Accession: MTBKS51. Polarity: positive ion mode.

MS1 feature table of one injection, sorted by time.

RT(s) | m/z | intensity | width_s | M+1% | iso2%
300 | 158.005 | 9.6e1 | 4 | - | -
304 | 182.190 | 1.0e2 | 5 | - | -
306 | 335.051 | 4.2e1 | 4 | - | -
306 | 335.058 | 4.8e1 | 6 | - | -
308 | 186.956 | 8.0e1 | 16 | - | -
308 | 154.990 | 3.8e1 | 11 | - | -
311 | 237.111 | 6.7e1 | 5 | - | -
311 | 111.982 | 3.5e1 | 16 | - | -
312 | 222.098 | 7.3e1 | 3 | - | -
312 | 238.093 | 4.7e1 | 4 | - | -
312 | 188.109 | 4.4e1 | 4 | - | -
313 | 400.138 | 3.8e1 | 4 | - | -
316 | 182.976 | 3.4e1 | 6 | - | -
317 | 102.013 | 5.2e1 | 24 | - | -
318 | 158.003 | 1.1e2 | 17 | - | -
318 | 747.302 | 3.2e1 | 2 | - | -
318 | 487.115 | 3.9e1 | 6 | - | -
319 | 237.111 | 6.7e1 | 6 | - | -
321 | 839.295 | 5.5e1 | 4 | - | -
322 | 111.980 | 3.4e1 | 7 | - | -
322 | 102.015 | 5.3e1 | 27 | - | -
323 | 158.004 | 9.8e1 | 4 | - | -
323 | 502.162 | 8.7e1 | 5 | 31 | -
326 | 592.165 | 4.7e1 | 6 | - | -
327 | 182.976 | 3.6e1 | 12 | - | -
327 | 111.983 | 3.5e1 | 10 | - | -
330 | 154.985 | 4.1e1 | 2 | - | -
331 | 130.008 | 7.2e1 | 51 | - | -
336 | 128.950 | 6.3e1 | 5 | - | -
339 | 154.989 | 5.8e1 | 10 | - | -
339 | 111.985 | 3.3e1 | 10 | - | -
340 | 575.170 | 4.7e1 | 5 | - | -
341 | 202.125 | 4.6e1 | 5 | - | -
341 | 575.162 | 3.6e1 | 7 | - | -
343 | 592.159 | 6.0e1 | 2 | - | -
343 | 665.262 | 5.5e1 | 7 | - | -
343 | 207.156 | 4.1e1 | 3 | - | -
345 | 809.295 | 1.1e2 | 6 | 48 | -
346 | 309.223 | 5.2e1 | 6 | - | -
346 | 370.112 | 3.2e1 | 4 | - | -
346 | 207.064 | 3.8e1 | 8 | - | -
347 | 154.991 | 4.6e1 | 18 | - | -
353 | 451.067 | 6.0e1 | 5 | - | -
353 | 398.161 | 5.6e1 | 7 | - | -
354 | 414.152 | 6.0e1 | 7 | - | -
354 | 532.030 | 3.5e1 | 7 | - | -
355 | 202.125 | 4.2e1 | 6 | - | -
357 | 635.252 | 6.9e1 | 7 | - | -
360 | 325.102 | 6.5e1 | 6 | - | -
360 | 355.117 | 4.2e1 | 5 | - | -
367 | 543.202 | 4.4e1 | 4 | - | -
367 | 182.977 | 3.9e1 | 8 | - | -
371 | 102.013 | 5.2e1 | 49 | - | -
372 | 575.160 | 3.4e1 | 7 | - | -
374 | 111.980 | 3.4e1 | 6 | - | -
375 | 154.988 | 5.2e1 | 21 | - | -
375 | 182.975 | 4.2e1 | 7 | - | -
380 | 543.193 | 1.3e2 | 10 | 31 | -
380 | 596.101 | 3.9e1 | 8 | - | -
381 | 111.984 | 4.3e1 | 15 | - | -
381 | 191.144 | 3.3e1 | 8 | - | -
382 | 182.980 | 3.6e1 | 3 | - | -
383 | 159.965 | 3.4e1 | 18 | - | -
386 | 186.958 | 9.6e1 | 4 | - | -
386 | 154.990 | 4.3e1 | 9 | - | -
387 | 141.960 | 8.7e1 | 117 | - | -
391 | 128.952 | 8.2e1 | 96 | - | -
393 | 186.957 | 9.7e1 | 96 | - | -
393 | 159.970 | 3.4e1 | 5 | - | -
393 | 154.986 | 5.6e1 | 2 | - | -
395 | 111.986 | 3.7e1 | 9 | - | -
397 | 169.978 | 3.5e1 | 15 | - | -
400 | 154.987 | 5.1e1 | 4 | - | -
401 | 111.983 | 4.5e1 | 6 | - | -
404 | 156.974 | 3.3e1 | 5 | - | -
404 | 159.966 | 4.1e1 | 29 | - | -
405 | 182.976 | 3.3e1 | 6 | - | -
407 | 169.976 | 3.3e1 | 4 | - | -
412 | 158.003 | 1.2e2 | 332 | - | -
414 | 154.990 | 5.3e1 | 23 | - | -
414 | 156.970 | 3.7e1 | 7 | - | -
416 | 154.987 | 4.8e1 | 7 | - | -
417 | 182.978 | 4.3e1 | 4 | - | -
418 | 143.040 | 3.4e1 | 30 | - | -
418 | 102.012 | 5.0e1 | 15 | - | -
426 | 111.985 | 4.1e1 | 6 | - | -
431 | 163.038 | 4.3e1 | 10 | - | -
433 | 111.983 | 4.3e1 | 8 | - | -
437 | 226.180 | 4.5e1 | 6 | - | -
445 | 154.990 | 5.2e1 | 5 | - | -
447 | 154.987 | 5.5e1 | 11 | - | -
449 | 102.013 | 5.3e1 | 55 | - | -
451 | 154.991 | 5.6e1 | 6 | - | -
452 | 159.964 | 3.4e1 | 14 | - | -
452 | 169.977 | 3.3e1 | 25 | - | -
455 | 111.985 | 4.3e1 | 17 | - | -
455 | 182.972 | 3.9e1 | 4 | - | -
455 | 159.968 | 3.2e1 | 3 | - | -
456 | 154.986 | 5.4e1 | 7 | - | -
459 | 111.981 | 3.7e1 | 6 | - | -
461 | 182.978 | 3.7e1 | 4 | - | -
462 | 111.984 | 4.6e1 | 5 | - | -
463 | 154.991 | 4.4e1 | 8 | - | -
469 | 182.975 | 4.6e1 | 12 | - | -
472 | 143.041 | 3.9e1 | 22 | - | -
472 | 130.967 | 1.2e2 | 286 | 9 | -
472 | 141.960 | 8.4e1 | 89 | - | -
472 | 171.991 | 3.2e1 | 10 | - | -
477 | 482.212 | 6.1e1 | 4 | - | -
477 | 518.092 | 4.6e1 | 11 | 41 | -
477 | 335.059 | 3.7e1 | 6 | - | -
478 | 317.042 | 3.3e1 | 6 | - | -
479 | 159.966 | 4.4e1 | 19 | - | -
481 | 158.002 | 1.1e2 | 3 | - | -
481 | 143.041 | 3.3e1 | 14 | - | -
483 | 128.953 | 7.7e1 | 5 | - | -
484 | 171.990 | 3.5e1 | 5 | - | -
484 | 482.211 | 3.6e1 | 3 | - | -
485 | 128.952 | 9.2e1 | 222 | - | -
486 | 169.978 | 3.6e1 | 24 | - | -
487 | 102.013 | 4.7e1 | 28 | - | -
489 | 182.980 | 3.3e1 | 3 | - | -
493 | 228.194 | 7.0e1 | 15 | - | -
493 | 156.972 | 3.6e1 | 6 | - | -
495 | 186.958 | 1.1e2 | 7 | - | -
497 | 154.987 | 4.8e1 | 5 | - | -
500 | 169.980 | 3.3e1 | 8 | - | -
504 | 154.991 | 5.0e1 | 14 | - | -
505 | 102.016 | 5.3e1 | 8 | - | -
511 | 182.974 | 4.7e1 | 7 | - | -
512 | 130.008 | 8.1e1 | 240 | - | -
514 | 159.966 | 4.1e1 | 16 | - | -
516 | 156.969 | 3.4e1 | 4 | - | -
516 | 154.988 | 5.2e1 | 9 | - | -
517 | 141.960 | 6.8e1 | 22 | - | -
517 | 169.979 | 3.2e1 | 12 | - | -
520 | 154.989 | 5.0e1 | 6 | - | -
522 | 184.981 | 3.5e1 | 3 | - | -
523 | 139.989 | 3.4e1 | 13 | - | -
525 | 102.012 | 3.9e1 | 14 | - | -
527 | 111.984 | 4.5e1 | 65 | - | -
529 | 186.957 | 1.1e2 | 84 | - | -
531 | 169.978 | 3.4e1 | 25 | - | -
531 | 184.982 | 3.2e1 | 9 | - | -
533 | 154.991 | 5.5e1 | 16 | - | -
535 | 432.230 | 1.4e2 | 18 | 32 | -
535 | 455.209 | 4.5e1 | 5 | - | -
535 | 486.084 | 1.3e2 | 11 | - | -
535 | 409.153 | 1.0e2 | 4 | 32 | -
535 | 281.099 | 9.8e1 | 9 | - | -
535 | 425.131 | 9.4e1 | 4 | 34 | 13
535 | 487.089 | 7.6e1 | 10 | - | -
535 | 826.239 | 5.6e1 | 5 | - | -
535 | 366.036 | 4.9e1 | 9 | - | -
535 | 147.064 | 4.7e1 | 8 | - | -
536 | 466.210 | 1.4e2 | 12 | 35 | -
536 | 795.322 | 4.8e1 | 5 | 55 | -
536 | 811.279 | 4.2e1 | 6 | - | -
536 | 489.091 | 3.6e1 | 12 | - | -
536 | 488.254 | 6.6e1 | 6 | - | -
537 | 409.155 | 1.1e2 | 16 | - | -
537 | 455.205 | 3.4e1 | 13 | - | -
538 | 268.121 | 3.2e1 | 6 | - | -
541 | 141.960 | 6.9e1 | 16 | - | -
543 | 475.244 | 4.3e1 | 10 | - | -
544 | 154.992 | 4.1e1 | 6 | - | -
544 | 389.184 | 7.9e1 | 11 | - | -
544 | 281.096 | 5.5e1 | 2 | - | -
545 | 791.356 | 5.2e1 | 9 | - | -
545 | 433.240 | 3.4e1 | 3 | - | -
546 | 281.099 | 5.0e1 | 17 | - | -
546 | 475.234 | 3.4e1 | 5 | - | -
547 | 488.255 | 3.7e1 | 6 | - | -
547 | 433.230 | 3.3e1 | 3 | - | -
548 | 184.981 | 3.3e1 | 8 | - | -
549 | 267.121 | 7.7e1 | 7 | - | -
550 | 409.149 | 5.7e1 | 4 | - | -
552 | 182.976 | 4.8e1 | 8 | - | -
553 | 102.013 | 4.5e1 | 24 | - | -
554 | 486.079 | 3.9e1 | 2 | - | -
556 | 154.988 | 5.1e1 | 11 | - | -
557 | 267.120 | 8.1e1 | 7 | - | -
558 | 186.956 | 9.8e1 | 20 | - | -
558 | 242.283 | 7.9e1 | 13 | - | -
559 | 425.128 | 5.0e1 | 8 | - | -
560 | 141.958 | 6.2e1 | 6 | - | -
560 | 486.083 | 4.7e1 | 7 | - | -
561 | 389.178 | 6.5e1 | 4 | - | -
561 | 111.983 | 4.2e1 | 16 | - | -
562 | 405.205 | 3.5e1 | 4 | - | -
563 | 281.096 | 3.6e1 | 6 | 25 | -
564 | 432.227 | 9.8e1 | 14 | - | -
564 | 474.235 | 8.2e1 | 5 | 45 | -
564 | 425.123 | 5.8e1 | 4 | 35 | -
564 | 466.215 | 4.2e1 | 8 | - | -
565 | 389.184 | 4.8e1 | 6 | - | -
566 | 154.988 | 4.3e1 | 4 | - | -
566 | 186.959 | 9.5e1 | 9 | - | -
571 | 111.983 | 4.3e1 | 6 | - | -
573 | 102.015 | 4.1e1 | 5 | - | -
